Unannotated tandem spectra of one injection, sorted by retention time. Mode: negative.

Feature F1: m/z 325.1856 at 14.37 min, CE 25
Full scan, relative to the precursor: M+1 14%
104.9527; 53
146.9600; 48
178.0165; 31
189.0078; 291
325.1850; 1000

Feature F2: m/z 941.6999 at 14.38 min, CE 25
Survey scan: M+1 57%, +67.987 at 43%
112.9849; 1000
813.6866; 92

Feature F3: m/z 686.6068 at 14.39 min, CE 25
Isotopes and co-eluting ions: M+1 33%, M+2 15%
231.2754; 764
278.9152; 1000
322.4377; 777
331.2415; 758

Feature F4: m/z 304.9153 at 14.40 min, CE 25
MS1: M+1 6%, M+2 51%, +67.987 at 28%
146.9607; 155
174.9559; 1000

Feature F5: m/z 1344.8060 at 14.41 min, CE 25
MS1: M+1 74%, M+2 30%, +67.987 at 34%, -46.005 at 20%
112.9846; 1000
226.0869; 225
301.9479; 400
354.8418; 247
1162.8235; 523
1184.8018; 258

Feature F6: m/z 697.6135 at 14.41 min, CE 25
77.3705; 256
99.4728; 252
191.5347; 345
227.2149; 327
265.4659; 264
314.2028; 293
651.6457; 1000

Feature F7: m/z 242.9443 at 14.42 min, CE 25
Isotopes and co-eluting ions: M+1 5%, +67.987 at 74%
146.9608; 247
174.9559; 1000

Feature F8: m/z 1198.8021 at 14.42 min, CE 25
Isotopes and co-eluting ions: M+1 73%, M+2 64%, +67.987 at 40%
89.0237; 1000
101.0237; 950
113.0242; 298
119.0339; 424
143.0344; 595
161.0453; 480
179.0565; 885
221.0682; 449
303.0085; 314
535.0200; 388
676.6670; 397
686.9517; 339
906.1128; 296
1162.8250; 833

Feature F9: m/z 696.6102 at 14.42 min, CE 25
208.2546; 63
209.2556; 58
364.0767; 66
391.3793; 81
392.3835; 83
557.1158; 63
618.6124; 74
649.6293; 89
650.6382; 1000

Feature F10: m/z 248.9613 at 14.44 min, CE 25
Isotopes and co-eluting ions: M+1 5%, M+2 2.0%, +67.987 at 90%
112.9849; 1000
180.9102; 48

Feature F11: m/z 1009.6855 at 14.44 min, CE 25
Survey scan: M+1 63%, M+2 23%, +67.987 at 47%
112.9849; 1000
180.9731; 112
252.2398; 30
253.2175; 31
255.2325; 57
279.2344; 126
281.2491; 199
369.2479; 35
425.5159; 33
428.8759; 44
813.6922; 67
923.1573; 35

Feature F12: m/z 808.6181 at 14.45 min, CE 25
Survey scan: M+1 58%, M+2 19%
100.9327; 113
115.9202; 803
158.9749; 758
305.2486; 1000
305.2794; 89
486.6679; 96
520.3798; 125

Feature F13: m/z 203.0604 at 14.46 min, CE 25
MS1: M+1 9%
114.9378; 66
118.9655; 92
156.9989; 51
160.8925; 38
161.0128; 1000
203.0604; 257

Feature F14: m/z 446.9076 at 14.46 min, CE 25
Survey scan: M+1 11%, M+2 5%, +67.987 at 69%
174.9557; 1000
242.9441; 459
269.8911; 31

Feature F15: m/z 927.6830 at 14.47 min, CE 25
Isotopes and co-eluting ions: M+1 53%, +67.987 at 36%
112.9849; 1000
146.0782; 32
301.9069; 67
314.8875; 32
368.4141; 32
732.8811; 34
799.6665; 84
816.8251; 40

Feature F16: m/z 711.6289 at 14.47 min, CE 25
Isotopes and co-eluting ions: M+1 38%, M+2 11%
130.1635; 651
190.8186; 872
207.1436; 892
447.3273; 819
650.9386; 1000

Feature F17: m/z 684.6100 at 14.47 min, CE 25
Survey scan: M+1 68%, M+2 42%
92.6035; 806
95.1497; 947
126.1282; 862
153.2221; 953
306.8642; 1000

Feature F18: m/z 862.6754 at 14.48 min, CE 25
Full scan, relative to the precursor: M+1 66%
90.9847; 61
102.9564; 65
114.8796; 66
168.0422; 171
312.7511; 67
330.2527; 62
419.5117; 64
802.6901; 1000
862.6799; 233

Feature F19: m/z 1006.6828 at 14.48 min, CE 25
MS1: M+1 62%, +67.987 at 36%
78.9025; 56
112.9848; 1000
146.9983; 60
170.1399; 58
180.9733; 114
314.6820; 55
435.0996; 63
678.4244; 72
998.2339; 64

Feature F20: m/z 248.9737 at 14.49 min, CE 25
112.9849; 1000
180.9102; 37
248.9739; 832

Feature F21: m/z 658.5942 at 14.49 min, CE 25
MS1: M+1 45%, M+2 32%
158.9955; 1000
286.3382; 934
287.7592; 901
541.7430; 856

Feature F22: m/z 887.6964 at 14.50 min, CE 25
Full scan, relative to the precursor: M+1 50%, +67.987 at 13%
151.9966; 273
168.0428; 357
190.8662; 251
258.9978; 287
412.8465; 279
444.2382; 286
483.4295; 366
584.3462; 326
827.7028; 1000

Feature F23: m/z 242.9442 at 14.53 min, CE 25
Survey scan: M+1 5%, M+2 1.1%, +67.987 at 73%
146.9607; 222
174.9558; 1000

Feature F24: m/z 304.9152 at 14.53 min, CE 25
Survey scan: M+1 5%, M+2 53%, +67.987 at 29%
146.9607; 158
174.9558; 1000

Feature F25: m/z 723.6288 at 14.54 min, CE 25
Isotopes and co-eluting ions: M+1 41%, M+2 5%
269.0358; 893
367.2110; 961
403.6916; 1000
465.3340; 929

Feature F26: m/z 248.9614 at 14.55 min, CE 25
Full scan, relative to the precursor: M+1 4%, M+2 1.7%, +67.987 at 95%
112.9849; 1000
180.9110; 47

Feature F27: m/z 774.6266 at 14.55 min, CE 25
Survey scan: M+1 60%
112.9849; 1000
126.9044; 313
213.9484; 139
253.2189; 72
327.2350; 52
511.9948; 48

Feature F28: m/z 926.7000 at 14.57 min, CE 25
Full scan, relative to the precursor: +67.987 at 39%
112.9850; 1000
156.9732; 40
234.0506; 36
371.2661; 46
530.8001; 38
797.8583; 43
909.6094; 40

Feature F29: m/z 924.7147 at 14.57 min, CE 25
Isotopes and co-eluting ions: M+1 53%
112.9851; 372
215.1034; 202
303.2337; 1000
391.3601; 96
484.3784; 98
578.4588; 111
864.6929; 385

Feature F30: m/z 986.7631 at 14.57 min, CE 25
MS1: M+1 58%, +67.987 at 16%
112.9849; 203
146.9618; 106
204.9706; 116
257.2271; 106
259.2450; 147
281.2490; 151
301.2173; 187
303.2338; 1000
329.2501; 337
913.0660; 118
986.7686; 778

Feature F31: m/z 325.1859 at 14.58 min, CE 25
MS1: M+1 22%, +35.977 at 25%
102.9558; 26
104.9529; 47
134.1219; 21
146.9602; 56
189.0081; 249
261.0876; 26
325.1853; 1000

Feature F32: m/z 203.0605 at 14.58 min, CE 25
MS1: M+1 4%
114.9383; 92
118.9658; 108
156.9986; 85
158.9977; 56
160.8925; 35
161.0129; 1000
203.0606; 286

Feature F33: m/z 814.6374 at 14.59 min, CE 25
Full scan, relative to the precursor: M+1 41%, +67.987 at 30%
78.9580; 32
168.0428; 67
267.2339; 254
281.2495; 1000
353.3437; 98
367.3579; 78
550.4240; 48

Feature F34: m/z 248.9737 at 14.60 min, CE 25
112.9849; 1000
180.9097; 44
248.9740; 878

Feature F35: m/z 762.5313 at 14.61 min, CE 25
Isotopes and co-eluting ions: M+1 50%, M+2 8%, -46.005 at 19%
112.9849; 51
126.9044; 1000
253.2180; 60
255.2355; 37
712.7299; 30

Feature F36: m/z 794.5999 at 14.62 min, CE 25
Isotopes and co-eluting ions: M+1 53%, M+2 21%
100.9329; 130
115.9200; 1000
126.9047; 113
145.9063; 50
158.9754; 901
162.9309; 57
281.2485; 134
305.0175; 57
408.4026; 53

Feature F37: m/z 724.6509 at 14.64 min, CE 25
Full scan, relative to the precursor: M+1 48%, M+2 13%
89.0236; 1000
112.9850; 42
248.9599; 34
333.2511; 33
563.3370; 35
678.5782; 46

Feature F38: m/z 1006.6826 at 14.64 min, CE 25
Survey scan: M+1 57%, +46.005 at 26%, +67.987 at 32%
112.9850; 1000
180.9735; 149
534.3755; 52
578.2440; 59
915.4513; 64

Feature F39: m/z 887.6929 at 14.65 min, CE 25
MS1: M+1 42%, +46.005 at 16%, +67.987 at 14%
90.9729; 108
112.9846; 133
217.7748; 167
377.8048; 137
449.1927; 135
827.7076; 1000

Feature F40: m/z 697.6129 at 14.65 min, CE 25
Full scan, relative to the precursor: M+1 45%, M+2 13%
110.0470; 836
415.6943; 1000
462.7542; 902
656.2284; 933

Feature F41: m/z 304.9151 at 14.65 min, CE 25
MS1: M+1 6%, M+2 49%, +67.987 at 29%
146.9608; 167
174.9558; 1000

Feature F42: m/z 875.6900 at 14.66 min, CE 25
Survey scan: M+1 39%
82.9360; 57
119.1560; 71
168.0420; 64
202.9332; 63
281.2494; 1000
282.2525; 661
541.2339; 67
803.3555; 76
815.6879; 979

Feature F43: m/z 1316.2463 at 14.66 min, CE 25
93.0713; 341
277.7467; 312
301.9528; 360
380.6966; 344
634.6161; 1000
1177.8685; 380

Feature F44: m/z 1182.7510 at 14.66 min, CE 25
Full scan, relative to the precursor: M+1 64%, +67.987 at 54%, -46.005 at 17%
112.9849; 1000
117.9872; 52
134.9410; 53
174.9566; 142
180.9734; 121
323.0420; 61
559.0531; 55
611.5983; 60
1000.7786; 186

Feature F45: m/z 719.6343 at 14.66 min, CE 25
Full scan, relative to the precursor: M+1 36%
82.9534; 454
84.0084; 1000
131.0897; 226
525.2779; 252

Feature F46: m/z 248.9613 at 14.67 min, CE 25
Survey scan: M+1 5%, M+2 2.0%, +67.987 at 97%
112.9849; 1000
180.9101; 39

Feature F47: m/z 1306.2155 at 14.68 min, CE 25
90.4089; 761
118.3596; 833
150.0719; 894
531.9700; 1000
608.1025; 906

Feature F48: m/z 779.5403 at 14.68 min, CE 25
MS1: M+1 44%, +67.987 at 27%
98.8715; 207
103.9190; 448
185.9496; 306
213.9474; 594
214.8698; 219
236.1684; 189
301.9099; 235
351.1750; 192
370.1878; 181
495.2984; 329
515.1694; 206
733.5302; 386
779.5387; 1000

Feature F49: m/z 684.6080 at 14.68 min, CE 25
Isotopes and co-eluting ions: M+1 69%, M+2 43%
91.9697; 680
112.0730; 729
131.0274; 711
166.9294; 729
170.1228; 1000
304.3080; 841

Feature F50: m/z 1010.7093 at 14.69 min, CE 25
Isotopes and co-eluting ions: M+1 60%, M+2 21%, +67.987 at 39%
112.9849; 1000
281.2497; 32
301.9452; 41

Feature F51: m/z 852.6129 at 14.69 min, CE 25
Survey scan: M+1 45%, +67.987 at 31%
141.9895; 36
281.2495; 1000
305.2500; 150
337.3119; 478
365.3442; 63
367.3600; 44
448.7448; 44
520.3779; 69
596.8912; 47
784.6276; 550

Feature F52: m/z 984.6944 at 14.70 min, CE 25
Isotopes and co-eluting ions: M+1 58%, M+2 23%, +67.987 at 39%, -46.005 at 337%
77.9088; 56
85.0806; 55
102.9561; 66
112.9849; 1000
115.9202; 109
158.9745; 89
193.0166; 71
215.1390; 124
250.1116; 60
280.2936; 59
327.2354; 149
440.9003; 64
477.3648; 64
803.1511; 66
829.2625; 89
928.6073; 71

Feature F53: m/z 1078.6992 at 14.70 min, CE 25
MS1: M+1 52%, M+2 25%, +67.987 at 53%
112.9849; 1000
126.8563; 46
180.9728; 131
217.7837; 59
272.1682; 50
549.2213; 54
779.2446; 51
793.3098; 65

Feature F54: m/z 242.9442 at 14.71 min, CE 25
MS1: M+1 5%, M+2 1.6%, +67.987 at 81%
146.9608; 247
174.9559; 1000

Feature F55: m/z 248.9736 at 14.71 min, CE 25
112.9849; 1000
180.9094; 35
248.9739; 829

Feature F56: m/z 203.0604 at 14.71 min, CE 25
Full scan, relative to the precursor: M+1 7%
114.9376; 74
115.9201; 30
118.9655; 78
156.9995; 57
158.9968; 41
160.8927; 41
161.0129; 1000
203.0601; 244

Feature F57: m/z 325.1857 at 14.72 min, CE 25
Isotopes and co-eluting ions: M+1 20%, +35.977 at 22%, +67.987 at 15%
104.9525; 43
146.9606; 62
189.0081; 258
193.1669; 25
325.1848; 1000

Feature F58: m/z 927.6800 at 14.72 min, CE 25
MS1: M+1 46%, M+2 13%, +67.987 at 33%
108.0187; 71
112.9849; 1000
305.2595; 75
361.3522; 75
713.6128; 75
775.6353; 68
799.6639; 88

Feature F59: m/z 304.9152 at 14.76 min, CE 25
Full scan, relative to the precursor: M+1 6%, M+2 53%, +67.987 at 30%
146.9608; 164
174.9559; 1000
304.9159; 36

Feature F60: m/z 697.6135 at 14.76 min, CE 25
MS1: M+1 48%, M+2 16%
176.3974; 1000
228.1059; 803
567.7788; 903

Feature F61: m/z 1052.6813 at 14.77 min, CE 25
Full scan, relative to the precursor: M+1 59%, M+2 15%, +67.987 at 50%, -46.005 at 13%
76.4624; 40
112.9849; 1000
180.9720; 92
266.1157; 39

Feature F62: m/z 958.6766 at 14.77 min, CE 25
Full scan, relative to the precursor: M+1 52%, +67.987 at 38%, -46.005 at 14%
81.9786; 91
111.1161; 81
112.9848; 1000
133.1403; 71
136.9086; 83
194.8279; 79
216.2137; 128

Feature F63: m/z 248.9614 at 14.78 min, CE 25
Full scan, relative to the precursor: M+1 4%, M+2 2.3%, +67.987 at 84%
112.9849; 1000
180.9098; 33

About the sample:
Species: Homo sapiens
MS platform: ABI Sciex 6600 TripleTOF
Preparation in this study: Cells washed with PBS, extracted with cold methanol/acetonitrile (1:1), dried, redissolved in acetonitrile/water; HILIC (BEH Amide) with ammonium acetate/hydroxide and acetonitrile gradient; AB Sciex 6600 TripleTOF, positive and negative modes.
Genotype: wild type
Material: Cultured cells
Strain: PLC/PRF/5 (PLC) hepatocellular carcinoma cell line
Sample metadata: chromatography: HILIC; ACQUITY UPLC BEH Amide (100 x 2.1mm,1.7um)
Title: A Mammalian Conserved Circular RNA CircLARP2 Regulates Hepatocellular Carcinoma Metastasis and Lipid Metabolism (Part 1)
